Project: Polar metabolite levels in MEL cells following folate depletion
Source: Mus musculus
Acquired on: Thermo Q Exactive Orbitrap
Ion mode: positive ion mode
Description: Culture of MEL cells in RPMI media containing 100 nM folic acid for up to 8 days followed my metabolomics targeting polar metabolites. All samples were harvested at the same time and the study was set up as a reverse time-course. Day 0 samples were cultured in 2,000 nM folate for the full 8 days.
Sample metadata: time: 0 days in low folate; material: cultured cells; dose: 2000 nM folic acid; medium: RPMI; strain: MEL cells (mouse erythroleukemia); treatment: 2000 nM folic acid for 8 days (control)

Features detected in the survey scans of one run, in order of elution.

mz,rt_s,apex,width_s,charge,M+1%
173.128,301,5.9e4,19,-,-
253.117,301,5.5e5,20,-,-
269.135,302,1.7e5,20,-,-
122.071,304,8.0e4,19,-,-
180.102,304,6.8e4,9,-,-
98.071,304,6.7e4,6,-,-
189.073,307,1.6e5,20,-,-
158.137,307,8.1e4,48,-,-
246.170,307,5.9e4,31,-,-
212.149,308,1.6e5,22,-,-
155.056,308,1.2e5,32,-,-
156.138,308,6.8e4,19,-,-
117.139,308,6.0e4,12,-,-
144.982,310,8.7e5,48,-,-
139.098,310,5.8e5,20,-,-
70.065,310,8.0e4,39,-,-
211.200,310,7.6e4,29,-,-
159.168,310,6.8e4,36,-,-
201.087,310,6.4e4,25,-,-
123.040,310,6.2e4,42,-,-
180.102,310,5.8e4,10,-,-
383.399,311,8.5e5,114,-,-
247.166,311,8.4e4,141,-,-
103.955,311,6.5e4,13,-,-
334.222,311,6.4e4,23,-,-
178.986,311,6.1e4,17,-,-
188.092,313,1.9e5,55,-,-
155.118,314,6.7e4,29,-,-
169.133,314,6.4e4,13,-,-
241.059,314,6.1e4,6,-,-
143.040,314,5.9e4,22,-,-
127.123,316,1.2e5,19,-,-
120.102,317,1.3e5,12,-,-
228.098,319,7.5e5,22,-,-
455.188,319,2.1e5,14,1,19
136.022,319,6.8e4,23,-,-
212.091,319,5.9e4,7,-,-
187.120,320,1.8e5,17,-,-
250.080,320,8.7e4,19,-,-
163.133,320,7.6e4,52,-,-
